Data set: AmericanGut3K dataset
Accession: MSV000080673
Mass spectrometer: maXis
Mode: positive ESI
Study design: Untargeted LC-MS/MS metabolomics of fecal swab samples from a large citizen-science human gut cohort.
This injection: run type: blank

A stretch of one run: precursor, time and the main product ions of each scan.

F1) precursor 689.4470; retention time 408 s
picco 118.0928: 69
picco 164.9275: 82
picco 254.9331: 72
picco 268.2620: 66
picco 283.1931: 79
picco 297.2007: 60
picco 349.2520: 101
picco 379.0102: 95
picco 399.8435: 60
picco 528.3726: 63
picco 585.3914: 60
picco 586.3946: 88
picco 601.3862: 66
picco 625.3996: 85
picco 643.4474: 161
picco 647.4460: 72
picco 687.4742: 85
picco 689.4396: 999

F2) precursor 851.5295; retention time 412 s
picco 87.0454: 81
picco 133.0851: 72
picco 188.8770: 110
picco 241.1075: 100
picco 252.2728: 88
picco 293.1008: 81
picco 395.0703: 85
picco 419.3043: 116
picco 507.0103: 63
picco 548.8668: 63
picco 560.0977: 91
picco 665.1599: 81
picco 717.4720: 63
picco 791.0686: 69
picco 806.5346: 66
picco 847.5809: 150
picco 848.6191: 66
picco 851.5300: 999

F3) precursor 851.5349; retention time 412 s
picco 85.0995: 51
picco 213.0511: 39
picco 216.1004: 39
picco 241.8464: 36
picco 377.2503: 36
picco 437.2024: 47
picco 487.3241: 33
picco 494.3329: 33
picco 603.3663: 42
picco 747.4143: 66
picco 805.5327: 164
picco 806.5283: 101
picco 807.5396: 35
picco 824.9327: 41
picco 844.9642: 38
picco 847.5709: 105
picco 849.6079: 45
picco 851.5387: 999

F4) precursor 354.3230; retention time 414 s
picco 77.0039: 154
picco 80.9452: 254
picco 85.0997: 207
picco 90.0441: 230
picco 115.0564: 184
picco 117.1013: 161
picco 196.8663: 169
picco 234.2449: 284
picco 296.2842: 146
picco 303.2830: 177
picco 311.3229: 146
picco 313.2966: 138
picco 331.2999: 999
picco 332.3046: 338
picco 333.3057: 154
picco 335.8551: 300
picco 354.3232: 384

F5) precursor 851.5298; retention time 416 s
picco 87.0437: 143
picco 128.9539: 61
picco 254.1420: 69
picco 283.1820: 37
picco 297.1465: 55
picco 433.0754: 69
picco 472.0779: 47
picco 491.1053: 41
picco 676.7128: 55
picco 759.4935: 53
picco 791.0318: 39
picco 805.5122: 49
picco 847.3216: 39
picco 847.5998: 80
picco 848.6134: 135
picco 849.0430: 41
picco 849.5840: 59
picco 851.5297: 999

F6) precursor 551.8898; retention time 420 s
picco 99.0823: 396
picco 103.0672: 568
picco 117.0897: 999
picco 118.0418: 448
picco 131.0753: 362
picco 133.0846: 603
picco 140.9046: 310
picco 175.1285: 344
picco 233.1745: 792
picco 244.1642: 568
picco 273.1858: 344
picco 419.2215: 344
picco 509.7132: 396
picco 534.3210: 396

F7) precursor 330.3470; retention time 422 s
picco 93.0369: 768
picco 147.1114: 960
picco 217.1129: 999
picco 313.2657: 730
picco 328.2740: 615
picco 328.3161: 807

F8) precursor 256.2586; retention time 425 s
picco 84.0834: 627
picco 89.0603: 999
picco 102.0938: 592
picco 117.1140: 373
picco 148.9332: 423
picco 201.9296: 288
picco 219.0391: 677
picco 251.9067: 288
picco 254.2486: 661

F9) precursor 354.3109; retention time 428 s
picco 77.0036: 134
picco 89.0410: 95
picco 95.0137: 131
picco 97.0986: 89
picco 121.1114: 97
picco 135.0829: 136
picco 147.0811: 83
picco 295.2822: 125
picco 310.3088: 95
picco 313.2924: 125
picco 331.3022: 999
picco 332.0259: 92
picco 332.3026: 175
picco 333.2918: 156
picco 338.3413: 242
picco 349.3147: 145
picco 350.3250: 122
picco 354.3157: 284

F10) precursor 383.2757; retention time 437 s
picco 86.0595: 72
picco 95.0812: 51
picco 112.0746: 98
picco 121.0994: 86
picco 171.0641: 60
picco 200.1717: 51
picco 226.0195: 54
picco 321.3144: 60
picco 338.8663: 66
picco 365.2463: 48
picco 381.3380: 63
picco 383.2772: 999

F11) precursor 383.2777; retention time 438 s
picco 87.0437: 96
picco 119.0828: 86
picco 128.1047: 53
picco 165.0518: 71
picco 183.0825: 73
picco 266.2845: 73
picco 297.2354: 63
picco 337.1698: 78
picco 359.3229: 71
picco 365.0005: 71
picco 383.2764: 999

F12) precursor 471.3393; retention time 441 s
picco 80.9469: 689
picco 201.0796: 896
picco 233.1723: 999
picco 235.9895: 896
picco 382.3255: 792
picco 428.2461: 792
picco 457.3220: 689
picco 468.6814: 724
picco 469.3083: 896

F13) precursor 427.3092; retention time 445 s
picco 81.0711: 815
picco 147.0611: 999
picco 166.0952: 631
picco 172.0975: 631
picco 207.0656: 710
picco 253.1045: 631
picco 267.1126: 736
picco 291.1494: 789
picco 336.3226: 973
picco 385.1714: 578
picco 395.8244: 500

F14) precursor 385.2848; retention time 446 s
picco 174.9838: 46
picco 265.7275: 76
picco 370.2845: 46
picco 383.2771: 999

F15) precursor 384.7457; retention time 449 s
picco 121.0922: 723
picco 213.1197: 999
picco 323.1488: 896
picco 379.8180: 758

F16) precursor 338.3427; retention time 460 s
picco 81.0709: 44
picco 83.0848: 51
picco 97.0641: 40
picco 97.0995: 112
picco 125.0975: 62
picco 142.1199: 51
picco 149.1330: 42
picco 159.1101: 46
picco 170.1514: 46
picco 189.1599: 44
picco 198.1864: 51
picco 199.1883: 50
picco 226.2157: 42
picco 301.2791: 46
picco 321.3295: 70
picco 322.3054: 40
picco 322.3331: 40
picco 338.3443: 999

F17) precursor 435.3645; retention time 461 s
picco 90.9822: 106
picco 98.9846: 999
picco 116.9898: 82
picco 163.1486: 65
picco 229.0080: 67
picco 267.1781: 101
picco 268.1771: 43
picco 358.0125: 60
picco 369.8150: 63
picco 377.1753: 75
picco 433.1013: 48

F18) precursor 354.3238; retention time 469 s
picco 77.0052: 207
picco 79.0221: 209
picco 95.0158: 178
picco 119.0714: 71
picco 120.8927: 96
picco 129.0765: 71
picco 131.0925: 96
picco 147.0818: 215
picco 253.2960: 85
picco 295.2711: 99
picco 309.9102: 93
picco 310.3035: 79
picco 313.2958: 74
picco 329.2967: 74
picco 331.3017: 999
picco 332.3012: 323
picco 349.3226: 74
picco 352.2731: 71

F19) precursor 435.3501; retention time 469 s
picco 98.9839: 999
picco 156.9989: 48
picco 201.9773: 64
picco 232.0157: 86
picco 268.1662: 72
picco 269.0373: 62
picco 269.2300: 51
picco 271.1162: 56
picco 352.7468: 48
picco 373.0328: 72
picco 423.1674: 91
picco 433.2940: 113

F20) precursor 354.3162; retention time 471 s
picco 75.0285: 77
picco 79.0188: 94
picco 85.0966: 77
picco 89.0443: 80
picco 93.0351: 80
picco 99.0619: 97
picco 111.1195: 97
picco 125.1312: 80
picco 131.0887: 199
picco 161.0998: 83
picco 274.2468: 74
picco 313.2943: 199
picco 331.2640: 80
picco 331.3043: 999
picco 331.8182: 179
picco 332.2765: 100
picco 332.3143: 222
picco 349.3033: 108

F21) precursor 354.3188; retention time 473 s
picco 85.1013: 117
picco 97.1046: 142
picco 109.0500: 77
picco 111.1196: 105
picco 117.0726: 142
picco 125.0794: 99
picco 147.0816: 207
picco 161.1009: 80
picco 173.1395: 89
picco 308.9008: 80
picco 313.3009: 139
picco 315.3025: 120
picco 331.2973: 759
picco 331.7368: 89
picco 332.3040: 250
picco 338.2003: 77
picco 350.3161: 105
picco 354.3194: 999

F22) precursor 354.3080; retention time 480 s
picco 75.0285: 156
picco 79.0219: 73
picco 83.0835: 121
picco 102.0384: 75
picco 103.0583: 83
picco 107.0533: 94
picco 117.0727: 94
picco 125.1314: 83
picco 131.0877: 129
picco 132.0847: 73
picco 163.1107: 94
picco 199.0536: 81
picco 245.2302: 81
picco 313.2911: 299
picco 314.2954: 102
picco 331.3082: 999
picco 332.3062: 482
picco 349.3161: 202

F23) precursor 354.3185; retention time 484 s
picco 79.0001: 85
picco 95.0143: 139
picco 99.0613: 100
picco 127.0978: 108
picco 131.0878: 100
picco 151.1145: 85
picco 219.2033: 80
picco 240.2352: 80
picco 273.1128: 95
picco 295.2772: 88
picco 313.2926: 149
picco 314.3001: 85
picco 315.2882: 82
picco 331.3014: 999
picco 332.3114: 270
picco 349.3084: 229
picco 352.2940: 93
picco 354.3183: 608

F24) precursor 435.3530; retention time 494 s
picco 98.9836: 999
picco 100.9888: 62
picco 116.9929: 99
picco 229.0043: 72
picco 433.2953: 130

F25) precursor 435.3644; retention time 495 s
picco 98.9834: 999
picco 100.9864: 46
picco 116.9950: 74
picco 267.0865: 51
picco 267.1712: 111
picco 433.2993: 93

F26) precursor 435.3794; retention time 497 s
picco 98.9840: 999
picco 116.9931: 106
picco 433.2931: 45

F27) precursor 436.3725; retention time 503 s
picco 98.9841: 999
picco 116.9978: 103

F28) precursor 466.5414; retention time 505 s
picco 85.0984: 92
picco 89.0586: 92
picco 242.3013: 115
picco 283.1763: 49
picco 292.8611: 55
picco 360.3036: 104
picco 371.1037: 52
picco 407.8712: 58
picco 411.1982: 72
picco 464.2833: 60
picco 464.3945: 69
picco 466.5357: 999

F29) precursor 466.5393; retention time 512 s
picco 89.0573: 52
picco 119.0881: 97
picco 123.1165: 44
picco 146.1058: 48
picco 151.1513: 64
picco 171.0154: 40
picco 179.9799: 38
picco 194.1073: 72
picco 225.0575: 64
picco 262.1158: 60
picco 340.9550: 32
picco 405.2168: 32
picco 421.3004: 44
picco 446.4071: 48
picco 447.4031: 40
picco 450.4273: 60
picco 466.5334: 999

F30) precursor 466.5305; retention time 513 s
picco 89.0459: 47
picco 90.0597: 47
picco 97.0960: 75
picco 98.9811: 94
picco 126.0193: 72
picco 175.0983: 86
picco 177.1095: 80
picco 192.1775: 53
picco 223.0588: 50
picco 225.0561: 103
picco 227.0347: 69
picco 279.2293: 61
picco 358.3381: 53
picco 426.3085: 58
picco 464.2821: 61
picco 466.5369: 999

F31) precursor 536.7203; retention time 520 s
picco 87.0423: 438
picco 115.1293: 161
picco 117.0884: 301
picco 157.1011: 130
picco 175.1267: 242
picco 186.1223: 340
picco 215.1480: 291
picco 223.0640: 147
picco 233.1759: 249
picco 273.1881: 210
picco 281.3035: 186
picco 282.2785: 999
picco 283.2870: 228
picco 285.0104: 186
picco 291.2209: 221
picco 293.2044: 130
picco 371.2429: 126
picco 534.5677: 140

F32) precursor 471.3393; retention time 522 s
picco 80.0091: 589
picco 135.1156: 589
picco 152.0255: 640
picco 171.0159: 717
picco 181.9470: 717
picco 203.0301: 743
picco 207.0974: 512
picco 223.0587: 589
picco 232.1194: 743
picco 284.8106: 410
picco 331.8953: 589
picco 449.8284: 717
picco 468.4104: 461
picco 468.5412: 538
picco 469.1985: 999
picco 469.2837: 666
picco 469.5145: 768

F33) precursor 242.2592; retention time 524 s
picco 85.1005: 999
picco 199.2241: 162
picco 224.1569: 154

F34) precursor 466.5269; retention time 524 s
picco 87.0430: 281
picco 93.0726: 999
picco 147.1162: 436
picco 162.9018: 366
picco 175.1332: 619
picco 217.1220: 310
picco 260.7369: 366
picco 266.0210: 436
picco 271.3275: 366
picco 285.0132: 296
picco 300.0754: 521
picco 347.3495: 380
picco 351.3106: 408
picco 371.1059: 324
picco 381.3162: 296
picco 421.3404: 352
picco 426.3170: 450
picco 464.3358: 521

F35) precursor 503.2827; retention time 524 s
picco 123.1185: 109
picco 135.1124: 85
picco 144.1397: 78
picco 164.9049: 78
picco 173.0153: 112
picco 180.1045: 65
picco 203.0546: 82
picco 235.2469: 116
picco 329.2179: 122
picco 335.0775: 61
picco 393.1793: 112
picco 441.3058: 102
picco 457.2654: 129
picco 482.4258: 99
picco 500.3246: 88
picco 500.4380: 68
picco 501.3307: 109
picco 503.2829: 999

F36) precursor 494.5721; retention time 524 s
picco 98.9837: 174
picco 115.0761: 100
picco 147.0793: 83
picco 205.1392: 63
picco 267.1558: 51
picco 267.1807: 65
picco 339.0989: 71
picco 350.2360: 48
picco 397.2841: 60
picco 405.3464: 68
picco 435.2384: 60
picco 437.7365: 65
picco 439.8592: 68
picco 477.3875: 71
picco 491.4319: 77
picco 492.5785: 94
picco 494.5681: 999

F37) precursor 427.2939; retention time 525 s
picco 87.0438: 97
picco 139.1069: 71
picco 149.1363: 63
picco 166.1004: 83
picco 175.1330: 71
picco 189.1358: 97
picco 195.1819: 66
picco 243.1758: 66
picco 319.2864: 94
picco 338.2103: 57
picco 351.2256: 80
picco 359.0269: 51
picco 388.3224: 49
picco 403.3368: 71
picco 407.2474: 49
picco 425.2690: 51
picco 427.2990: 999

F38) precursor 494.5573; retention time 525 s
picco 183.2125: 641
picco 267.1719: 461
picco 270.3232: 641
picco 283.1727: 999
picco 433.7500: 410
picco 452.9847: 564
picco 466.3747: 410
picco 491.5403: 692
picco 492.4665: 487
picco 492.5537: 615

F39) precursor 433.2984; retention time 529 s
picco 85.0993: 45
picco 98.9835: 999
picco 116.9932: 85
picco 178.9998: 54
picco 197.0082: 56
picco 210.9929: 45
picco 228.9979: 66
picco 267.1720: 84
picco 431.3644: 59
picco 433.3005: 364

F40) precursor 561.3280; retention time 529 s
picco 90.9760: 124
picco 131.0746: 111
picco 175.1356: 207
picco 186.1320: 156
picco 215.1494: 114
picco 233.1778: 114
picco 282.1321: 114
picco 282.2825: 321
picco 283.2849: 128
picco 292.8495: 145
picco 299.3058: 114
picco 307.2731: 121
picco 310.3162: 190
picco 389.2551: 118
picco 397.2304: 128
picco 559.3861: 816
picco 559.6120: 138
picco 561.3260: 999

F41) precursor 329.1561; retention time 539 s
picco 90.9753: 71
picco 135.1188: 91
picco 283.1521: 146
picco 285.1572: 52
picco 295.2103: 71
picco 310.3004: 81
picco 312.3371: 62
picco 327.2707: 101
picco 329.1550: 999

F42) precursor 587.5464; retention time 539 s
picco 81.0657: 34
picco 88.0472: 43
picco 173.1163: 34
picco 175.1311: 39
picco 200.1246: 37
picco 206.1261: 36
picco 228.1484: 34
picco 302.0710: 50
picco 349.2728: 33
picco 387.7758: 37
picco 398.1906: 37
picco 417.1690: 45
picco 476.1848: 33
picco 531.2449: 40
picco 558.0255: 39
picco 585.2137: 39
picco 585.4412: 60
picco 587.5500: 999

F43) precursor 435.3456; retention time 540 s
picco 98.9835: 999
picco 116.9923: 43
picco 197.0990: 48
picco 267.1744: 140
picco 433.3327: 47

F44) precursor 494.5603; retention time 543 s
picco 86.1029: 77
picco 135.1167: 80
picco 185.1880: 83
picco 197.1319: 116
picco 215.0696: 89
picco 230.0429: 61
picco 233.1939: 92
picco 237.2217: 64
picco 242.2862: 58
picco 270.3105: 77
picco 286.2437: 61
picco 382.1636: 64
picco 418.9935: 77
picco 437.1762: 77
picco 455.7177: 74
picco 465.4150: 70
picco 492.5559: 153
picco 494.5650: 999

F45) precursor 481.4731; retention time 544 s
picco 87.0458: 196
picco 98.9847: 103
picco 119.0866: 62
picco 133.0862: 65
picco 203.1291: 120
picco 209.1630: 74
picco 213.9721: 62
picco 226.2170: 529
picco 227.2198: 120
picco 243.2436: 105
picco 271.2836: 125
picco 281.2991: 146
picco 282.2799: 532
picco 283.2519: 67
picco 310.3110: 60
picco 478.5393: 77
picco 479.4140: 77
picco 481.4755: 999

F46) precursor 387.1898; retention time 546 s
picco 167.0578: 285
picco 193.1591: 193
picco 211.1332: 210
picco 223.0610: 336
picco 283.1604: 143
picco 296.2591: 227
picco 339.3524: 336
picco 341.1956: 822
picco 344.3920: 134
picco 353.2200: 176
picco 368.0488: 176
picco 378.3367: 218
picco 385.2600: 999
picco 385.3270: 134

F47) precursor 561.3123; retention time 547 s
picco 281.2939: 149
picco 282.2793: 933
picco 299.3052: 122
picco 309.3280: 133
picco 310.3109: 999
picco 311.3125: 44
picco 327.3364: 147
picco 559.3784: 81

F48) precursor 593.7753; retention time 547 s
picco 87.0428: 318
picco 117.0915: 347
picco 175.1307: 334
picco 186.1262: 347
picco 204.1383: 92
picco 215.1457: 118
picco 233.1707: 105
picco 239.0937: 92
picco 310.3081: 999
picco 311.3133: 115
picco 429.2665: 105
picco 505.3275: 102
picco 590.3981: 153
picco 590.5549: 140
picco 590.5923: 108
picco 591.0800: 130
picco 591.3680: 356
picco 591.4218: 134

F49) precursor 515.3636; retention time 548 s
picco 87.0417: 608
picco 98.9792: 608
picco 99.9875: 521
picco 167.1120: 478
picco 181.9301: 652
picco 256.2686: 500
picco 284.2730: 587
picco 316.1753: 695
picco 321.2519: 413
picco 358.9782: 521
picco 470.3252: 391
picco 489.8539: 565
picco 495.3781: 478
picco 497.5016: 456
picco 512.5026: 999
picco 513.3440: 587
picco 513.4247: 391
picco 513.4999: 804

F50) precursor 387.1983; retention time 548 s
picco 126.1031: 84
picco 223.8555: 53
picco 230.9189: 62
picco 295.1926: 40
picco 322.3161: 62
picco 341.1938: 188
picco 384.4470: 35
picco 385.2587: 388
picco 385.3466: 126
picco 387.1999: 999

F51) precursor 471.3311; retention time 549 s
picco 87.0473: 102
picco 93.0704: 86
picco 163.0468: 89
picco 200.9202: 64
picco 230.1347: 108
picco 307.1123: 60
picco 425.3333: 70
picco 427.3109: 67
picco 468.3630: 67
picco 468.5513: 57
picco 468.8153: 86
picco 469.2354: 130
picco 469.3254: 108
picco 469.3560: 92
picco 471.3284: 999

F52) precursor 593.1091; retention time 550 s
picco 87.0437: 308
picco 99.0792: 140
picco 108.0866: 102
picco 115.0721: 133
picco 117.0905: 999
picco 151.0819: 145
picco 167.9391: 102
picco 175.1327: 441
picco 186.1264: 125
picco 190.9035: 105
picco 215.1433: 196
picco 233.1751: 344
picco 244.1644: 143
picco 310.3096: 441
picco 311.3149: 257
picco 589.5506: 105
picco 590.7319: 102
picco 591.3585: 115

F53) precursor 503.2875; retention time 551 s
picco 83.0846: 75
picco 109.1027: 67
picco 149.0497: 85
picco 162.9072: 49
picco 237.0973: 85
picco 278.1654: 62
picco 343.1828: 72
picco 358.3163: 95
picco 437.1812: 54
picco 444.3974: 67
picco 457.2704: 90
picco 458.2828: 77
picco 466.3608: 62
picco 487.4082: 54
picco 501.0818: 83
picco 501.3402: 137
picco 501.3847: 178
picco 503.2832: 999

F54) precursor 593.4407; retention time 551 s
picco 81.0309: 276
picco 87.0423: 108
picco 115.0758: 173
picco 117.0905: 999
picco 158.1286: 203
picco 175.1338: 587
picco 186.1231: 443
picco 216.9489: 131
picco 233.1731: 268
picco 291.2249: 126
picco 310.3116: 672
picco 327.3363: 149
picco 349.2642: 157
picco 371.2401: 113
picco 389.2769: 121
picco 407.3018: 113
picco 447.2888: 134
picco 591.4765: 134

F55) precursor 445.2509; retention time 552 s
picco 85.1003: 105
picco 149.0227: 463
picco 149.0462: 79
picco 150.0281: 82
picco 167.0315: 149
picco 204.1531: 82
picco 223.0612: 101
picco 231.1534: 79
picco 243.1232: 95
picco 274.2221: 105
picco 399.2325: 70
picco 400.2599: 73
picco 401.3090: 86
picco 429.0814: 67
picco 430.0778: 79
picco 443.2906: 171
picco 443.3382: 701
picco 445.2462: 999

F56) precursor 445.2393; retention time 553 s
picco 89.9651: 67
picco 95.0867: 62
picco 141.1627: 102
picco 149.0237: 398
picco 233.1722: 52
picco 251.1272: 50
picco 275.1456: 50
picco 279.1607: 62
picco 359.0257: 50
picco 378.0558: 71
picco 399.2364: 158
picco 400.2361: 50
picco 401.2297: 54
picco 414.0140: 67
picco 432.0424: 50
picco 442.3695: 50
picco 443.3372: 526
picco 445.2426: 999

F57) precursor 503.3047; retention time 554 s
picco 133.0827: 194
picco 225.1100: 204
picco 234.0489: 296
picco 244.2255: 185
picco 341.1692: 231
picco 389.3076: 268
picco 399.2314: 268
picco 457.2729: 277
picco 458.2881: 176
picco 459.2682: 157
picco 467.3210: 167
picco 477.4035: 250
picco 495.8325: 241
picco 501.3353: 999

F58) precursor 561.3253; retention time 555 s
picco 87.0448: 68
picco 97.0998: 46
picco 117.0930: 67
picco 253.0457: 45
picco 281.2918: 88
picco 282.2797: 679
picco 283.2812: 77
picco 299.3073: 240
picco 310.2738: 47
picco 310.3098: 999
picco 327.3338: 149
picco 515.3161: 58
picco 516.3186: 83
picco 559.3828: 594
picco 559.5226: 99
picco 561.3257: 396

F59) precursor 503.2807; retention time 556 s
picco 124.0931: 53
picco 146.1114: 76
picco 223.8720: 58
picco 265.1782: 41
picco 347.1317: 39
picco 353.2213: 37
picco 360.0549: 42
picco 399.2287: 64
picco 409.1169: 46
picco 431.3709: 37
picco 435.1794: 58
picco 444.3458: 42
picco 457.2723: 55
picco 458.2056: 53
picco 500.3476: 41
picco 501.2989: 83
picco 501.3483: 218
picco 503.2844: 999

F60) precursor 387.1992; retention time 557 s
picco 101.0155: 67
picco 115.0759: 48
picco 135.1176: 41
picco 151.0760: 48
picco 161.0980: 56
picco 184.8922: 43
picco 204.8849: 39
picco 333.1512: 41
picco 339.3508: 75
picco 340.9710: 32
picco 341.1191: 73
picco 341.1892: 113
picco 385.1986: 58
picco 385.2528: 114
picco 385.2932: 67
picco 387.1997: 999

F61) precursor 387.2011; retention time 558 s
picco 124.1182: 46
picco 159.0658: 50
picco 197.0760: 48
picco 223.0567: 46
picco 258.1191: 39
picco 283.1521: 55
picco 283.2556: 40
picco 295.1965: 44
picco 299.0589: 48
picco 331.0537: 42
picco 339.3404: 94
picco 341.1984: 112
picco 342.1909: 44
picco 362.8005: 55
picco 371.2433: 62
picco 385.1985: 48
picco 385.2550: 246
picco 387.1994: 999

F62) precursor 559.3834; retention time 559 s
picco 87.0455: 167
picco 90.9756: 61
picco 99.1155: 53
picco 117.0883: 57
picco 124.0899: 55
picco 162.9015: 72
picco 190.9035: 190
picco 205.1127: 61
picco 282.2801: 66
picco 335.2131: 55
picco 360.7870: 65
picco 420.9745: 51
picco 515.3140: 76
picco 556.3824: 80
picco 556.4202: 61
picco 556.5360: 80
picco 557.2642: 78
picco 559.3810: 999

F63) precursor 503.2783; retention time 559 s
picco 159.0280: 35
picco 162.9087: 37
picco 198.0836: 46
picco 258.8919: 41
picco 305.0778: 38
picco 306.2164: 61
picco 339.1710: 40
picco 343.8469: 27
picco 399.2413: 53
picco 427.2421: 70
picco 457.2723: 127
picco 458.2672: 69
picco 462.6745: 48
picco 501.3472: 255
picco 503.2844: 999

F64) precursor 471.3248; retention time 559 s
picco 84.0475: 65
picco 97.1011: 75
picco 109.9679: 51
picco 112.9116: 56
picco 117.0898: 58
picco 239.9889: 68
picco 254.9566: 61
picco 315.2204: 82
picco 327.2056: 65
picco 342.0981: 42
picco 353.3003: 56
picco 427.2585: 40
picco 462.7109: 61
picco 468.5291: 107
picco 469.3163: 84
picco 471.3310: 999

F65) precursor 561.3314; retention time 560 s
picco 87.0418: 115
picco 190.8954: 164
picco 208.2530: 92
picco 250.1819: 72
picco 281.2943: 140
picco 282.2794: 832
picco 299.3139: 130
picco 309.3270: 232
picco 310.3112: 738
picco 474.0637: 95
picco 477.5464: 77
picco 505.2672: 82
picco 515.3171: 254
picco 543.3719: 90
picco 559.2805: 80
picco 559.3821: 934
picco 559.5164: 140
picco 561.3245: 999

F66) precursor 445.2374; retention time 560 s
picco 85.1026: 101
picco 98.9870: 71
picco 105.0468: 77
picco 109.1026: 85
picco 149.0221: 66
picco 184.8856: 60
picco 191.1424: 90
picco 193.2056: 107
picco 231.1749: 63
picco 283.1578: 52
picco 399.2485: 161
picco 400.2408: 57
picco 429.0585: 57
picco 443.2357: 60
picco 443.2933: 131
picco 443.3389: 340
picco 443.4070: 74
picco 445.2390: 999

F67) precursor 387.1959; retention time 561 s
picco 82.9443: 54
picco 123.0847: 62
picco 173.0115: 35
picco 184.8931: 41
picco 197.8683: 37
picco 200.0856: 46
picco 207.1802: 37
picco 225.0330: 52
picco 299.0656: 48
picco 322.3051: 83
picco 339.3448: 37
picco 341.1781: 37
picco 341.1980: 62
picco 373.1828: 46
picco 384.2733: 52
picco 385.2588: 290
picco 385.2871: 155
picco 387.1987: 999

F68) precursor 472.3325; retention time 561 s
picco 98.9799: 85
picco 109.0988: 161
picco 141.0497: 116
picco 156.0828: 166
picco 243.1749: 125
picco 251.1599: 152
picco 303.1454: 99
picco 307.1133: 233
picco 330.9617: 112
picco 369.1285: 152
picco 391.3388: 94
picco 410.4798: 99
picco 419.2293: 108
picco 430.9649: 94
picco 438.3921: 90
picco 440.4046: 90
picco 469.3323: 157
picco 472.3293: 999

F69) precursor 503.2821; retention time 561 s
picco 90.9781: 53
picco 108.9303: 47
picco 117.0933: 49
picco 175.0323: 70
picco 217.1618: 51
picco 332.0781: 49
picco 340.8217: 47
picco 457.2716: 81
picco 458.2846: 78
picco 489.3134: 49
picco 501.3306: 85
picco 501.3796: 89
picco 503.2831: 999

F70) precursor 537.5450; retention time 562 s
picco 87.0434: 73
picco 203.1224: 55
picco 233.1819: 49
picco 237.0133: 49
picco 281.1532: 56
picco 281.2949: 115
picco 282.2803: 999
picco 283.0282: 51
picco 283.2839: 211
picco 284.2754: 53
picco 299.3099: 106
picco 300.0425: 60
picco 357.1232: 58
picco 371.1595: 69
picco 533.4327: 76
picco 535.1738: 47
picco 535.5658: 49
picco 537.5386: 482

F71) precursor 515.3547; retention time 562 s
picco 87.0451: 56
picco 90.0631: 66
picco 95.0831: 70
picco 137.1290: 52
picco 145.0672: 50
picco 190.9032: 87
picco 239.2337: 68
picco 246.8431: 66
picco 265.0681: 62
picco 290.8247: 149
picco 387.2350: 56
picco 391.7541: 56
picco 469.3357: 64
picco 512.3812: 58
picco 512.5070: 75
picco 513.3401: 75
picco 513.5206: 66
picco 515.3588: 999

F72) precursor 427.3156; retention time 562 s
picco 128.0380: 372
picco 177.1288: 534
picco 209.1884: 627
picco 305.2444: 581
picco 337.3055: 418
picco 343.8146: 999
picco 425.3569: 372

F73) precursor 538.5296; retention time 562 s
picco 87.0443: 104
picco 147.1179: 100
picco 153.1655: 91
picco 203.1426: 91
picco 214.1357: 97
picco 243.1429: 91
picco 281.2926: 292
picco 282.2799: 999
picco 283.2822: 484
picco 299.0598: 107
picco 299.3039: 210
picco 300.3096: 131
picco 311.3011: 119
picco 371.0927: 119
picco 394.2302: 100
picco 536.5657: 125
picco 536.6083: 158
picco 538.5312: 378

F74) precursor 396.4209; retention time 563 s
picco 124.1176: 67
picco 178.0492: 70
picco 200.2012: 73
picco 215.1691: 53
picco 231.0456: 67
picco 245.1633: 64
picco 255.2995: 64
picco 293.0804: 76
picco 294.1465: 50
picco 299.1660: 114
picco 307.1510: 47
picco 333.1851: 62
picco 377.2977: 76
picco 382.2502: 73
picco 394.2107: 88
picco 394.3597: 64
picco 396.4226: 999
